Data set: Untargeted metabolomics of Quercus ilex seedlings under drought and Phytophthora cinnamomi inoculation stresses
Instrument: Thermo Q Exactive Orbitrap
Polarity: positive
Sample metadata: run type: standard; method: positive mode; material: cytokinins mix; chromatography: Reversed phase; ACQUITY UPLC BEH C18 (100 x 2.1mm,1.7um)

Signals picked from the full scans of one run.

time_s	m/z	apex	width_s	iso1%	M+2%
242	153.0544	4.7e5	15	-	-
242	128.0704	1.6e5	177	-	-
242	120.0442	1.3e5	29	-	-
242	271.2262	1.3e5	10	-	-
242	176.9825	1.2e5	8	-	-
243	305.1567	9.5e5	13	-	-
243	165.0755	2.8e5	19	-	-
243	183.0860	2.2e5	6	-	-
243	218.1030	1.7e5	11	-	-
243	100.1118	1.6e5	14	-	-
243	98.9871	1.3e5	5	-	-
244	163.9706	3.6e5	51	-	-
244	392.2871	1.7e5	128	-	-
244	114.9713	1.3e5	7	-	-
244	245.9484	1.2e5	5	-	-
244	107.0853	1.1e5	5	-	-
245	143.9964	3.5e5	6	-	-
245	154.9414	1.6e5	5	-	-
246	118.9744	1.2e5	3	-	-
246	185.0124	1.2e5	12	-	-
246	107.0490	1.6e5	6	-	-
246	107.0521	1.4e5	50	-	-
246	154.9816	1.3e5	4	-	-
248	136.0607	5.5e5	4	-	-
248	151.9720	1.5e5	15	-	-
248	227.9560	1.3e5	10	-	-
249	139.0751	3.0e5	398	-	-
249	97.0395	2.1e5	33	-	-
249	74.0680	1.9e5	96	-	-
249	280.1621	1.5e5	83	-	-
249	176.0915	1.3e5	11	-	-
249	252.1590	1.2e5	7	-	-
250	88.0391	9.6e5	3	-	-
250	174.0284	8.4e5	262	-	-
250	162.9887	8.2e5	164	-	-
250	309.2268	3.4e5	20	-	-
250	396.1678	3.2e5	3	-	-
250	85.0646	2.9e5	242	-	-
250	153.0070	2.8e5	8	-	-
250	163.0499	2.0e5	142	-	-
250	268.1386	1.7e5	36	-	-
250	167.9824	1.6e5	18	-	-
250	116.1432	1.5e5	8	-	-
250	196.0119	1.4e5	9	-	-
250	164.9909	1.4e5	6	-	-
250	308.8986	1.4e5	15	-	-
250	324.2165	1.4e5	6	-	-
250	218.9938	1.3e5	6	-	-
250	139.0386	1.3e5	15	-	-
250	125.0231	1.3e5	11	-	-
250	107.9714	1.2e5	8	-	-
251	197.0104	2.2e5	5	-	-
251	196.1540	2.0e5	6	-	-
251	81.0697	1.6e5	56	-	-
251	272.1852	1.5e5	8	-	-
251	76.0391	1.2e5	18	-	-
252	143.9964	4.8e5	7	-	-
252	155.0700	1.8e5	24	-	-
252	164.9910	1.2e5	7	-	-
253	354.1767	1.3e6	3	-	-
253	153.0907	3.8e5	422	-	-
253	102.0548	1.7e5	265	-	-
253	137.1323	1.2e5	9	-	-
253	269.2471	1.2e5	11	-	-
254	153.0544	4.2e5	15	-	-
254	151.9694	1.2e5	11	-	-
255	182.9364	1.2e5	4	-	-
255	141.0024	4.0e5	27	-	-
255	207.9662	1.5e5	47	-	-
255	107.0490	1.4e5	6	-	-
256	169.0855	5.8e5	7	-	-
256	171.0985	5.7e5	6	-	-
256	144.1381	1.2e5	12	-	-
257	118.9672	1.4e5	17	-	-
259	202.1084	1.1e6	12	13	-
259	216.9556	6.7e5	219	-	-
259	245.1281	1.4e5	8	-	-
259	331.2087	1.2e5	13	-	-
259	171.9888	4.7e5	265	-	-
259	197.0105	1.6e5	14	-	-
259	204.0076	1.5e5	14	-	-
259	241.1219	1.4e5	28	-	-
259	367.2684	1.3e5	9	-	-
260	372.2586	2.2e5	5	-	-
260	213.9526	2.0e5	261	-	-
260	119.9503	1.3e5	14	-	-
261	349.1828	8.7e5	6	-	-
261	358.2067	2.1e5	5	-	-
261	154.9414	1.3e5	11	-	-
261	140.0705	1.3e5	6	-	-
261	372.1859	1.3e5	3	-	-
261	84.0442	1.2e5	13	-	-
262	327.2009	5.3e5	6	-	-
262	183.1014	3.8e5	376	-	-
262	157.9776	2.5e5	174	-	-
262	136.9308	1.4e5	8	-	-
262	164.9908	1.4e5	6	-	-
262	118.9828	1.3e5	12	-	-
263	116.1068	2.1e5	453	-	-
263	120.0554	1.2e5	41	-	-
